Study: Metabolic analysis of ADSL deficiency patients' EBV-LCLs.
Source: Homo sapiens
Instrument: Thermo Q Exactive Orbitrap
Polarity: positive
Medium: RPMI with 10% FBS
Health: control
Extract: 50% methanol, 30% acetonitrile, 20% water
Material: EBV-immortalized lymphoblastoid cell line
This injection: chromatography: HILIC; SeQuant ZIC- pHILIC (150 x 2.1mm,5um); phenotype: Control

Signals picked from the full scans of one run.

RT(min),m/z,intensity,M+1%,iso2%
10.38,87.044,2.1e6,-,-
10.38,445.165,1.6e6,-,-
10.40,132.077,1.7e6,6,-
10.45,90.055,4.8e6,-,-
10.47,87.044,4.8e6,5,-
10.47,86.060,4.5e6,6,-
10.51,104.071,4.6e7,5,1
10.53,124.087,6.7e6,-,-
10.57,348.070,2.9e7,9,2
10.57,146.980,3.7e6,5,-
10.57,426.048,1.2e6,12,-
10.59,144.982,7.9e6,-,-
10.59,156.077,6.8e6,9,4
10.59,106.050,3.0e6,4,-
10.59,315.158,2.0e6,13,-
10.62,136.062,7.5e6,5,-
10.62,559.158,4.3e6,24,5
10.62,84.044,2.9e6,-,-
10.64,76.039,1.9e6,-,-
10.66,212.095,1.1e8,7,1
10.66,308.091,7.9e7,10,4
10.66,330.073,8.8e6,12,5
10.66,106.050,4.2e6,-,-
10.66,519.179,1.7e6,18,-
10.68,84.044,8.7e6,5,-
10.68,171.076,7.9e6,-,-
10.70,148.042,1.3e6,-,-
10.74,148.060,4.7e8,5,1
10.74,130.050,9.6e7,0,1
10.74,102.055,1.6e7,5,-
10.74,131.053,5.0e6,3,-
10.74,332.562,3.7e6,9,-
10.74,359.148,1.9e6,15,-
10.76,171.076,1.0e7,9,1
10.76,664.116,9.0e6,28,6
10.76,214.091,4.8e6,-,-
10.76,149.058,1.9e6,-,-
10.78,84.044,8.6e6,-,-
10.78,118.061,3.9e6,4,-
10.78,148.067,2.7e6,-,-
10.78,192.024,1.7e6,5,-
10.80,123.055,3.4e6,8,-
10.82,194.085,6.4e6,9,-
10.82,118.061,3.4e6,5,-
10.82,473.120,1.8e6,14,-
10.84,104.071,1.4e7,-,-
10.84,144.982,7.0e6,-,-
10.84,146.981,3.4e6,-,-
10.84,189.123,3.3e6,-,-
10.84,361.183,1.3e6,14,-
10.84,148.056,1.3e6,-,-
10.87,216.063,3.9e6,6,-
10.89,124.087,6.1e6,-,-
10.89,250.051,2.1e6,7,9
10.93,147.077,5.7e6,-,-
10.95,166.098,2.9e6,-,-
10.95,143.082,2.4e6,-,-
11.01,178.009,1.3e6,-,-
11.05,171.113,8.1e6,-,-
11.05,176.103,2.3e6,-,-
11.07,134.045,1.9e7,4,1
11.07,123.055,2.3e6,-,-
11.07,88.039,1.3e6,-,-
11.10,395.161,6.4e6,14,5
11.10,156.042,2.8e6,-,-
11.12,427.106,3.5e6,16,-
11.12,339.108,1.6e6,-,-
11.14,367.139,3.9e7,10,2
11.14,262.051,2.8e7,4,2
11.14,578.227,3.1e6,21,-
11.14,98.984,1.4e6,-,-
11.16,184.073,1.2e9,5,1
11.16,550.206,2.2e6,-,-
11.18,206.055,2.1e7,5,-
11.18,389.121,5.3e6,10,-
11.18,125.000,2.9e6,-,-
11.20,120.102,4.9e6,-,-
11.20,184.144,2.2e6,-,-
11.20,284.033,1.3e6,-,-
11.20,600.209,1.2e6,-,-
11.20,102.091,1.2e6,-,-
11.22,628.230,1.2e6,18,-
11.24,184.084,4.3e6,-,-
11.24,139.018,1.3e6,-,-
11.26,417.143,5.2e6,14,4
11.26,184.049,2.8e6,-,-
11.31,445.165,3.5e6,13,8
11.33,124.087,6.1e6,8,-
11.35,171.113,8.7e6,-,-
11.37,250.051,2.7e6,8,9
11.37,120.102,1.3e6,-,-
11.45,104.071,8.0e6,-,-
11.45,276.119,1.2e6,10,-
11.54,489.115,1.9e6,18,5
11.56,143.082,2.4e6,-,-
11.60,234.077,2.2e7,7,4
11.60,216.067,1.2e6,9,-
11.68,104.071,7.1e6,-,-
11.68,74.096,3.6e6,5,-
11.71,399.145,6.6e6,16,4
11.71,608.089,6.4e6,20,5
11.71,204.087,3.2e6,9,-
11.71,625.116,2.3e6,23,5
11.71,630.071,1.5e6,21,5
11.73,212.043,3.7e6,4,-
11.73,186.076,1.3e6,9,-
11.77,171.113,8.0e6,-,-
11.79,143.082,2.1e6,-,-
11.85,146.980,2.8e6,-,-
11.85,166.098,2.5e6,-,-
11.85,143.082,2.4e6,7,-
11.85,128.954,1.6e6,-,-
11.89,142.027,1.7e6,-,-
11.98,171.113,8.4e6,-,-
11.98,142.027,3.6e6,2,-
12.04,136.062,4.1e6,6,-
12.11,428.037,1.1e7,11,2
12.15,104.107,3.4e6,-,-
12.23,104.107,2.3e7,-,-
12.23,166.098,2.5e6,-,-
12.25,171.113,6.4e6,-,-
12.28,146.980,3.1e6,-,-
12.38,104.107,1.6e8,-,-
12.38,131.118,2.8e6,-,-
12.42,144.982,6.8e6,-,-
12.42,104.104,1.5e6,-,-
12.44,131.118,3.3e6,7,-
12.44,114.091,1.6e6,-,-
12.47,105.110,1.0e7,2,-
12.51,584.089,2.9e6,20,4
12.51,422.036,1.7e6,11,-
12.51,405.009,1.5e6,9,-
12.57,171.113,7.7e6,-,-
12.57,124.087,5.3e6,-,-
12.57,143.082,2.2e6,-,-
12.57,617.948,1.2e6,-,-
12.70,146.980,2.7e6,-,-
12.80,242.642,1.3e6,29,-
12.93,166.098,2.0e6,-,-
13.05,709.935,5.7e6,3,-
13.05,621.319,2.6e6,-,-
13.05,621.569,1.8e6,-,-
13.05,710.507,1.4e6,-,-
13.07,709.791,4.6e6,7,-
13.07,508.003,4.5e6,14,4
13.07,828.256,2.9e6,-,-
13.07,621.444,2.4e6,-,-
13.07,828.590,1.3e6,-,-
13.09,709.648,1.9e6,-,-
13.14,827.922,2.5e6,77,-
13.16,194.085,4.0e6,9,5
13.16,710.221,4.0e6,-,-
13.16,621.193,1.7e6,56,-
13.20,710.078,5.2e6,-,-
13.20,828.089,2.8e6,-,-
13.20,710.364,2.5e6,-,-
13.20,613.159,1.4e6,23,10
13.28,136.062,8.1e6,5,-
13.31,247.094,1.3e6,13,-
13.62,203.150,4.4e6,9,-
13.77,171.113,7.2e6,-,-
13.77,124.087,4.3e6,-,-
13.77,166.098,2.0e6,-,-
13.79,160.076,2.0e6,12,-
13.88,234.077,5.1e6,-,-
14.09,189.160,2.0e6,11,-
14.09,369.250,1.4e6,23,-
14.20,166.098,1.8e6,-,-
14.43,116.071,1.8e6,5,-
14.46,133.097,2.0e6,5,-
14.52,171.113,6.4e6,-,-
14.52,161.128,4.2e6,-,-
14.60,161.128,6.1e6,8,-
14.60,144.102,1.5e6,9,-
14.67,171.113,6.3e6,-,-
14.73,188.176,1.7e6,-,-
14.75,139.018,2.1e6,-,-
14.78,166.098,1.7e6,-,-
15.01,246.181,2.2e6,12,-
15.09,171.113,5.8e6,-,-
15.26,171.113,6.5e6,-,-
15.26,157.170,1.3e6,-,-
15.35,171.113,6.6e6,-,-
15.37,147.113,1.8e6,7,-
15.56,146.980,2.3e6,-,-
15.58,139.018,2.2e6,-,-
15.73,175.119,7.8e7,-,-
15.73,104.071,3.1e6,-,-
15.81,175.119,9.0e7,6,-
15.81,386.207,1.7e6,15,-
15.81,176.116,1.4e6,7,-
15.94,124.087,3.1e6,-,-
15.98,171.113,6.3e6,-,-
15.98,104.071,3.5e6,-,-
16.66,139.018,2.5e6,-,-
16.75,146.980,2.1e6,-,-
17.11,139.018,2.4e6,-,-
17.43,139.018,2.2e6,-,-
17.71,171.113,5.8e6,-,-
17.71,139.018,2.2e6,-,-
17.79,171.113,5.3e6,-,-
18.08,340.882,5.3e6,4,2
18.08,526.883,3.6e6,9,5
18.11,274.910,1.7e7,2,2
18.11,296.918,9.6e6,3,2
18.11,380.900,5.8e6,5,4
18.11,252.928,5.3e6,2,2
18.11,208.939,4.2e6,1,-
18.11,402.882,3.9e6,7,3
18.11,212.936,3.0e6,4,-
18.11,464.883,2.9e6,7,4
18.11,380.875,2.5e6,4,-
18.11,548.865,2.3e6,10,4
18.11,486.865,2.1e6,8,3
18.11,424.864,2.0e6,6,2
18.11,105.042,1.9e6,5,-
18.11,358.918,1.8e6,5,-
18.11,632.847,1.6e6,8,3
18.11,446.846,1.6e6,5,-
18.11,716.830,1.2e6,12,-
18.13,128.954,1.7e8,1,1
18.13,168.946,3.5e7,1,1
18.13,234.918,3.1e7,2,1
18.13,318.900,1.0e7,3,2
18.13,106.972,2.5e6,-,-
18.13,610.865,1.3e6,12,-
18.19,78.956,1.4e6,-,-
18.23,250.892,4.6e6,2,7
18.23,290.884,2.3e6,3,8
18.23,334.874,1.5e6,-,-
18.23,312.892,1.4e6,-,-
18.25,184.920,6.0e6,1,8
18.25,146.980,1.5e6,-,-
18.27,144.928,3.0e7,1,7
18.27,78.956,3.3e6,-,-
18.30,266.866,2.2e6,-,-
18.34,200.894,3.0e6,-,-
18.36,78.956,3.1e6,-,-
18.36,282.840,1.5e6,-,-
18.38,160.901,1.8e7,1,14
18.38,216.868,1.7e6,-,-
18.40,94.930,5.5e6,-,-
18.42,176.875,9.3e6,1,21
18.44,250.051,4.4e6,8,7
18.72,171.113,4.8e6,-,-
18.76,124.087,2.0e6,-,-
18.78,146.980,1.5e6,-,-
19.40,171.113,5.9e6,-,-
19.40,139.018,2.9e6,4,-
19.61,104.071,2.3e6,-,-
19.61,89.107,1.7e6,4,-
19.63,171.113,5.6e6,-,-
19.87,171.113,5.3e6,-,-
20.00,171.113,5.7e6,-,-
20.02,146.980,1.3e6,-,-
20.14,171.113,5.3e6,-,-
20.42,171.113,5.8e6,-,-
20.44,104.071,2.2e6,-,-
20.48,171.113,5.7e6,-,-
20.55,234.077,6.0e6,-,-
20.70,171.113,5.9e6,-,-
21.02,304.248,5.8e6,18,-
21.02,287.222,1.8e6,-,-
21.04,171.113,6.2e6,-,-
21.16,171.113,6.8e6,-,-
21.23,276.196,1.3e6,20,-
21.25,144.982,6.4e6,-,-
21.59,171.113,6.4e6,-,-
21.70,166.098,1.9e6,-,-
22.04,146.980,4.2e6,-,-
22.06,144.982,9.3e6,-,-
22.46,171.113,5.7e6,-,-
22.46,143.082,2.1e6,-,-
22.70,171.113,6.0e6,-,-
22.70,166.098,2.9e6,-,-
22.70,143.082,2.3e6,-,-
22.91,171.113,5.5e6,-,-
23.01,171.113,5.8e6,-,-
23.10,143.082,2.5e6,-,-
23.12,101.071,5.5e6,-,-
23.23,83.060,4.9e6,-,-
23.40,171.113,5.6e6,-,-
23.63,144.982,8.9e6,-,-
23.63,166.098,3.7e6,-,-
23.63,143.082,2.7e6,-,-
23.78,171.113,6.1e6,-,-
23.78,304.300,2.0e6,24,3
23.78,228.269,1.6e6,15,-
23.80,101.071,7.4e6,-,-
23.80,83.060,5.3e6,-,-
23.80,143.082,3.1e6,-,-
23.95,101.071,6.6e6,-,-
24.10,171.113,5.8e6,-,-
24.63,101.071,7.5e6,-,-
